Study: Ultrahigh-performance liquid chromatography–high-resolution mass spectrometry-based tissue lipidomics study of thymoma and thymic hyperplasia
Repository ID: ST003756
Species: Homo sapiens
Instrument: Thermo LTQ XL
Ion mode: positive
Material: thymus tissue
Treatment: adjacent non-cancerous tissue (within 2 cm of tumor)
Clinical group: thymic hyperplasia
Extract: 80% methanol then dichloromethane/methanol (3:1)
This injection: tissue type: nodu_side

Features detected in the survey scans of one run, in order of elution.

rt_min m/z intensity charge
3.37 136.061 6.0e3 -
3.37 196.866 4.9e3 -
3.37 615.365 3.3e3 1
3.39 415.355 1.1e4 1
3.41 434.374 2.8e4 1
3.41 660.423 2.8e4 1
3.41 433.365 7.3e3 -
3.41 114.110 5.2e3 -
3.49 143.154 1.7e4 -
3.49 100.075 9.0e3 -
3.49 125.070 4.9e3 -
3.51 116.143 3.1e4 1
3.51 168.123 9.6e3 -
3.51 600.553 8.1e3 1
3.53 117.138 3.1e4 -
3.53 104.070 2.2e4 -
3.53 141.138 1.2e4 -
3.53 172.133 7.6e3 -
3.53 240.180 7.6e3 -
3.55 195.122 1.6e4 -
3.55 462.392 7.0e3 1
3.57 132.138 4.6e3 -
3.57 198.755 3.3e3 -
3.59 114.091 1.4e4 -
3.59 307.054 3.1e3 -
3.61 518.912 2.9e3 -
3.63 184.073 6.1e3 -
3.65 111.091 6.8e4 -
3.65 139.122 3.3e4 -
3.67 132.101 6.7e4 -
3.67 640.193 3.3e4 1
3.67 184.180 2.2e4 -
3.69 498.486 3.7e4 1
3.69 552.194 1.8e4 1
3.69 182.165 9.4e3 -
3.73 580.225 3.7e3 1
3.78 530.345 2.1e4 -
3.78 151.061 3.4e3 -
3.78 119.089 3.0e3 -
3.78 457.434 2.8e3 -
3.80 196.862 4.8e3 -
3.82 150.112 5.2e3 -
3.84 157.133 1.4e4 -
3.84 144.101 1.0e4 -
3.86 123.055 3.8e4 -
3.86 125.107 2.6e4 -
3.86 116.106 2.1e4 -
3.86 185.164 9.2e3 -
3.86 159.149 7.4e3 -
3.86 624.160 7.1e3 -
3.86 196.864 4.7e3 -
3.86 172.152 2.8e3 -
3.88 324.216 3.2e4 -
3.90 156.149 6.9e3 -
3.92 134.986 8.8e3 -
3.92 460.267 8.6e3 -
3.92 531.348 5.3e3 -
3.94 112.075 6.0e3 -
3.94 144.138 3.5e3 -
3.98 670.466 5.7e4 1
3.98 726.527 6.4e3 1
4.00 196.154 6.1e3 -
4.02 358.367 2.4e4 -
4.04 600.554 9.4e3 1
4.06 776.231 4.7e4 1
4.06 804.261 2.6e4 1
4.06 200.047 3.7e3 -
4.06 431.382 3.1e3 -
4.08 537.379 7.3e3 1
4.08 582.437 6.1e3 1
4.08 624.601 3.7e3 1
4.10 145.169 6.0e4 -
4.16 492.439 6.6e4 1
4.16 196.862 5.3e3 -
4.16 123.091 4.5e3 -
4.16 470.418 3.8e3 -
4.18 111.091 6.6e4 -
4.18 447.381 1.8e4 -
4.20 556.512 5.5e3 -
4.20 556.556 3.6e3 -
4.22 145.170 5.7e4 -
4.23 516.423 9.6e3 -
4.23 504.439 7.9e3 1
4.25 104.106 2.2e4 -
4.27 544.455 1.0e4 -
4.27 151.096 7.8e3 -
4.29 111.091 6.1e4 -
4.29 582.544 3.5e3 1
4.31 572.558 4.2e3 1
4.33 115.122 6.8e4 -
4.37 512.545 1.3e4 -
4.37 284.331 2.9e3 -
4.38 512.527 3.3e4 1
4.38 512.444 1.6e4 1
4.38 512.387 9.3e3 3
4.38 512.627 8.4e3 -
4.38 513.441 5.5e3 -
4.38 512.322 5.2e3 3
4.38 512.732 4.7e3 -
4.38 512.274 4.2e3 2
4.38 513.395 4.1e3 -
4.38 513.596 3.4e3 -
4.40 513.481 1.5e4 1
4.40 513.475 9.5e3 -
4.40 556.508 4.2e3 -
4.40 198.754 4.0e3 -
4.42 366.372 1.8e4 1
4.42 513.540 1.6e4 -
4.42 528.532 8.0e3 1
4.42 128.252 6.0e3 -
4.42 513.616 6.0e3 -
4.42 513.627 5.9e3 -
4.42 429.217 5.1e3 -
4.42 513.921 4.8e3 -
4.42 411.429 4.8e3 -
4.42 965.734 4.3e3 -
4.42 368.424 3.9e3 -
4.42 513.834 3.8e3 -
4.42 731.736 3.6e3 -
4.42 512.797 3.1e3 -
4.42 196.945 2.9e3 -
4.42 515.888 2.8e3 -
4.43 513.518 4.4e4 1
4.43 705.720 1.6e4 1
4.43 128.127 1.6e4 -
4.43 273.493 8.7e3 -
4.43 198.745 7.7e3 -
4.43 128.378 7.2e3 -
4.43 512.208 4.7e3 2
4.43 158.117 4.5e3 -
4.43 612.533 4.1e3 -
4.43 512.255 3.8e3 -
4.43 513.761 3.2e3 -
4.43 512.194 3.1e3 -
4.43 516.380 3.1e3 -
4.43 509.151 3.1e3 -
4.43 512.185 2.8e3 -
4.45 679.705 4.4e4 1
4.45 385.414 6.7e3 -
4.45 513.852 5.8e3 -
4.45 512.284 5.0e3 -
4.45 590.302 4.1e3 -
4.45 512.242 3.7e3 2
4.47 512.439 1.9e4 -
4.47 283.741 9.2e3 -
4.47 357.383 6.9e3 -
4.47 794.983 6.4e3 -
4.47 388.392 5.0e3 -
4.47 534.483 4.4e3 -
4.47 513.655 3.6e3 -
4.47 284.294 3.5e3 -
4.47 512.223 3.0e3 -
4.48 512.472 3.8e4 -
4.48 512.533 3.7e4 -
4.48 196.866 9.8e3 -
4.48 198.749 7.6e3 -
4.48 102.125 4.6e3 -
4.48 512.740 4.1e3 -
4.50 512.480 5.0e4 -
4.50 175.163 5.2e3 -
4.55 445.115 3.3e3 -
4.57 111.091 6.2e4 -
4.57 490.176 3.5e3 -
4.58 115.122 6.8e4 -
4.58 906.255 3.0e3 -
4.62 464.153 3.8e3 -
4.64 416.371 4.9e3 -
4.66 145.169 6.9e4 -
4.66 116.143 3.7e4 1
4.66 430.407 1.4e4 -
4.68 698.496 5.9e3 1
4.70 115.122 6.9e4 -
4.70 138.054 8.3e3 -
4.70 698.269 4.4e3 1
4.72 670.238 1.1e4 1
4.73 496.507 1.2e4 1
4.73 314.268 3.0e3 -
4.77 528.496 6.1e3 1
4.77 385.344 4.2e3 1
4.79 111.091 6.3e4 -
4.79 544.455 3.8e4 1
4.79 726.527 8.9e3 1
4.79 124.039 2.9e3 -
4.81 139.050 4.8e3 -
4.81 780.550 4.4e3 1
4.85 402.348 3.3e4 1
4.85 516.424 2.3e4 -
4.85 159.149 6.6e3 -
4.87 115.122 6.8e4 -
4.89 628.585 1.3e4 1
4.89 125.070 5.9e3 -
4.89 194.117 4.0e3 -
4.91 100.111 2.3e4 -
4.91 714.211 1.4e4 1
4.91 548.516 1.2e4 1
4.91 113.070 5.8e3 -
4.91 388.340 2.9e3 -
4.93 116.143 4.1e4 -
4.93 464.371 6.5e3 -
4.97 675.541 1.8e4 1
